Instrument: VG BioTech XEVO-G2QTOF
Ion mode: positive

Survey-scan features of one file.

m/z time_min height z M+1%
120.081 2.28 1.4e3 - -
166.086 2.28 2.5e2 - -
103.050 2.28 1.1e2 - -
163.038 2.49 2.7e2 - -
163.038 2.69 1.8e2 - -
163.039 3.11 1.0e3 - -
89.039 3.18 6.1e1 - -
145.030 3.21 1.6e2 - -
178.060 3.24 8.1e1 - -
85.028 3.91 2.0e2 - -
303.050 3.92 5.7e3 1 18
257.049 3.92 7.0e1 - -
213.053 4.12 3.8e1 - -
449.103 4.18 3.2e2 1 27
85.029 4.18 1.1e2 - -
287.055 4.19 5.8e3 1 16
449.118 4.19 2.2e2 - -
127.042 4.20 1.4e2 - -
127.034 4.20 3.9e1 - -
145.050 4.22 2.0e2 - -
175.148 4.53 4.5e1 - -
265.158 5.25 1.9e2 - -
149.097 5.25 7.7e1 - -
1104.483 5.51 1.3e2 1 82
1087.516 5.51 3.7e1 - -
1124.502 5.51 3.0e1 - -
169.086 5.52 1.4e3 - -
1202.456 5.52 1.2e3 1 54
1121.492 5.52 5.0e2 - -
1204.434 5.52 2.2e2 - -
468.255 5.52 1.2e2 - -
1205.458 5.52 8.8e1 - -
450.230 5.52 8.5e1 - -
397.127 5.53 1.1e2 - -
1085.480 5.53 1.0e2 - -
1085.448 5.53 9.4e1 - -
583.221 5.55 7.9e2 1 41
467.239 5.55 4.3e2 - -
468.231 5.56 7.2e1 - -
1085.502 5.57 1.2e2 - -
1103.499 5.57 9.7e1 - -
1169.467 5.91 7.5e2 - -
549.227 5.91 2.0e2 - -
735.299 5.91 1.0e2 - -
170.087 5.91 9.1e1 - -
283.171 5.93 9.6e1 - -
169.084 6.03 2.0e2 - -
1005.522 6.04 1.9e2 - -
169.085 6.23 3.7e2 - -
471.273 6.23 2.0e2 - -
453.267 6.24 1.5e2 - -
435.248 6.24 1.3e2 - -
454.275 6.55 9.9e1 - -
423.286 6.70 7.0e2 - -
255.219 6.73 1.2e2 - -
405.271 6.75 9.9e1 - -
749.371 6.76 1.3e2 - -
435.246 8.21 1.5e2 - -
108.901 10.98 3.4e1 - -
102.128 12.09 8.6e1 - -
102.128 12.67 1.5e2 - -
104.109 12.67 4.6e1 - -
97.968 13.19 1.6e2 - -
113.966 13.63 6.5e1 - -
